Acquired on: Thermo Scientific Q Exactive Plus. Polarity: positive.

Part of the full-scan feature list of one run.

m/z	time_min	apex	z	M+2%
743.1309	10.60	7.1e5	3	-
526.5630	10.60	6.4e5	1	-
554.0956	10.60	6.3e5	-	-
526.3127	10.60	6.1e5	2	-
718.4392	10.60	4.5e5	3	-
548.2978	10.62	8.6e5	2	-
558.3531	10.62	7.7e5	-	-
511.2838	10.62	4.5e5	2	-
576.6921	10.63	1.3e6	-	-
519.7966	10.63	1.1e6	-	-
536.0767	10.63	5.4e5	-	-
464.2846	10.63	5.2e5	-	-
535.8260	10.63	5.0e5	2	-
564.6006	10.64	2.6e6	-	-
564.3497	10.64	2.3e6	2	-
554.5958	10.64	2.1e6	-	-
555.8364	10.64	2.1e6	2	-
554.3451	10.64	2.0e6	2	-
576.8211	10.64	1.9e6	2	-
457.2212	10.64	1.8e6	1	-
568.3077	10.64	1.2e6	2	-
550.0884	10.64	8.7e5	2	-
545.8320	10.64	8.7e5	2	-
537.5692	10.64	8.7e5	-	-
541.5753	10.64	8.2e5	2	-
546.0828	10.64	7.5e5	-	-
550.3388	10.64	7.5e5	-	-
565.1022	10.64	7.0e5	-	-
555.0976	10.64	6.9e5	-	-
537.3210	10.64	6.7e5	2	-
541.8265	10.64	6.6e5	-	-
570.6825	10.64	6.4e5	3	-
577.0264	10.64	5.9e5	-	-
565.0068	10.64	5.0e5	-	-
271.0598	10.64	4.5e5	-	-
568.8573	10.66	2.8e6	2	-
560.3442	10.66	2.7e6	1	-
568.6064	10.66	2.6e6	2	-
556.0873	10.66	2.3e6	-	-
560.0933	10.66	2.0e6	2	-
573.6152	10.66	1.9e6	-	-
195.1376	10.66	9.8e5	1	-
556.5892	10.66	7.1e5	-	-
560.8458	10.66	6.9e5	2	-
757.8057	10.66	5.8e5	3	-
230.1749	10.66	5.4e5	-	-
547.0832	10.67	5.3e5	2	-
213.1482	10.67	5.0e5	-	-
163.0387	10.68	2.4e6	1	-
565.6021	10.68	2.1e6	-	-
565.3520	10.68	2.0e6	2	-
475.2317	10.68	1.3e6	1	-
561.0951	10.68	9.0e5	2	-
552.8324	10.68	7.5e5	-	-
552.5817	10.68	7.2e5	2	-
548.5758	10.68	6.1e5	-	-
566.1040	10.68	6.0e5	-	-
579.6816	10.68	4.7e5	3	-
579.8637	10.70	2.8e6	-	-
575.6069	10.70	2.5e6	2	-
579.6126	10.70	2.4e6	2	-
571.3504	10.70	2.4e6	-	-
575.3564	10.70	2.3e6	2	-
571.0996	10.70	2.1e6	2	-
566.8426	10.70	1.9e6	2	-
567.0937	10.70	1.9e6	2	-
584.6214	10.70	1.8e6	-	-
591.0329	10.70	1.4e6	3	-
541.8092	10.70	9.5e5	-	-
580.3671	10.70	8.9e5	-	-
585.3575	10.70	7.6e5	3	-
557.0892	10.70	7.6e5	-	-
548.3253	10.70	6.8e5	2	-
571.8517	10.70	6.0e5	-	-
559.3321	10.70	5.4e5	-	-
570.8126	10.70	4.7e5	-	-
772.4808	10.70	4.4e5	3	-
558.0901	10.71	4.9e5	2	-
576.6087	10.72	2.0e6	2	-
576.3578	10.72	1.9e6	2	-
598.8339	10.72	1.8e6	2	-
590.3207	10.72	9.6e5	2	-
462.2325	10.72	6.5e5	-	-
559.5826	10.72	5.5e5	-	-
557.8393	10.72	4.7e5	2	-
462.6818	10.72	4.5e5	-	-
590.8703	10.74	2.3e6	-	-
582.3570	10.74	1.9e6	2	-
578.1002	10.74	1.9e6	-	-
586.6135	10.74	1.8e6	2	-
582.1062	10.74	1.8e6	2	-
590.6193	10.74	1.8e6	2	-
595.6281	10.74	1.7e6	-	-
586.3624	10.74	1.6e6	2	-
577.8490	10.74	1.4e6	2	-
605.7083	10.74	1.1e6	3	-
572.3526	10.74	7.6e5	-	-
568.0958	10.74	7.1e5	-	-
563.5884	10.74	7.0e5	2	-
567.8452	10.74	7.0e5	2	-
563.8399	10.74	6.5e5	-	-
578.6021	10.74	6.0e5	-	-
466.0871	10.74	5.0e5	-	-
569.0967	10.75	4.5e5	-	-
587.6154	10.76	1.7e6	-	-
609.3273	10.76	1.2e6	1	7
488.5136	10.76	7.6e5	-	-
592.3237	10.76	7.2e5	2	-
488.3130	10.76	6.1e5	-	-
588.1171	10.76	5.9e5	-	-
488.7142	10.76	5.2e5	-	-
574.5952	10.76	5.0e5	2	-
605.8825	10.78	3.6e6	2	-
589.1069	10.78	1.6e6	1	-
593.3637	10.78	1.5e6	2	-
597.6201	10.78	1.5e6	-	-
606.6348	10.78	1.5e6	-	-
601.8769	10.78	1.5e6	-	-
601.6258	10.78	1.4e6	2	-
588.8560	10.78	1.3e6	2	-
593.1128	10.78	1.3e6	2	-
597.3692	10.78	1.2e6	2	-
563.8225	10.78	8.2e5	2	-
583.1080	10.78	6.0e5	2	-
574.8459	10.78	5.9e5	2	-
471.4872	10.78	5.7e5	-	-
579.1022	10.78	5.7e5	-	-
589.6088	10.78	5.5e5	2	-
602.3787	10.78	5.4e5	-	-
570.5892	10.78	5.3e5	-	-
598.1218	10.78	5.2e5	-	-
570.3385	10.78	5.1e5	2	-
471.2866	10.78	5.0e5	-	-
474.8925	10.78	4.9e5	-	-
478.2977	10.78	4.8e5	-	-
629.3602	10.79	4.2e6	2	-
620.8471	10.79	1.4e6	2	-
620.7182	10.79	9.3e5	3	-
612.3338	10.79	8.7e5	2	-
442.3155	10.79	7.6e5	-	-
371.2575	10.79	6.6e5	1	-
617.1398	10.80	3.8e6	-	-
616.8890	10.80	3.2e6	2	-
598.6217	10.80	1.7e6	-	-
598.3710	10.80	1.6e6	2	-
612.8832	10.80	1.4e6	2	-
617.6413	10.80	1.4e6	-	-
608.6265	10.80	1.3e6	2	-
612.6324	10.80	1.2e6	2	-
604.3701	10.80	1.2e6	2	-
600.1132	10.80	1.1e6	2	-
608.3755	10.80	9.6e5	2	-
599.8622	10.80	8.7e5	2	-
483.6974	10.80	7.8e5	-	-
493.9134	10.80	6.8e5	-	-
480.2921	10.80	6.2e5	-	-
599.1236	10.80	5.8e5	-	-
480.4930	10.80	5.5e5	-	-
487.1027	10.80	5.4e5	-	-
483.4969	10.80	5.1e5	-	-
403.3200	10.80	5.0e5	-	-
490.5082	10.80	4.9e5	-	-
580.1031	10.80	4.8e5	-	-
581.5957	10.80	4.7e5	-	-
494.1139	10.80	4.6e5	-	-
585.6019	10.80	4.6e5	2	-
581.3481	10.80	4.4e5	2	-
497.3186	10.82	1.7e6	-	-
497.1180	10.82	1.4e6	-	-
497.5193	10.82	1.2e6	-	-
604.1191	10.82	1.0e6	2	-
497.7198	10.82	6.4e5	-	-
493.7125	10.82	5.3e5	-	-
483.8981	10.82	5.0e5	-	-
480.0916	10.82	4.9e5	-	-
486.9021	10.82	4.6e5	-	-
303.1699	10.83	7.2e5	1	-
614.3371	10.83	5.9e5	2	-
628.1463	10.84	2.9e6	-	-
627.8954	10.84	2.2e6	2	-
615.3765	10.84	1.3e6	2	-
609.3778	10.84	1.2e6	2	-
623.8898	10.84	1.2e6	-	-
619.6332	10.84	1.2e6	-	-
611.1197	10.84	1.2e6	2	-
642.8600	10.84	1.2e6	2	-
628.6479	10.84	1.1e6	-	-
615.1256	10.84	1.0e6	2	-
623.6390	10.84	9.6e5	2	-
619.3827	10.84	9.5e5	2	-
492.5026	10.84	9.0e5	-	-
489.0974	10.84	8.2e5	-	-
610.8686	10.84	8.1e5	2	-
506.5250	10.84	7.5e5	-	-
488.8969	10.84	7.2e5	-	-
634.3467	10.84	7.0e5	2	-
635.0591	10.84	6.9e5	3	-
499.3129	10.84	6.5e5	-	-
492.3012	10.84	6.5e5	-	-
605.3723	10.84	6.5e5	-	-
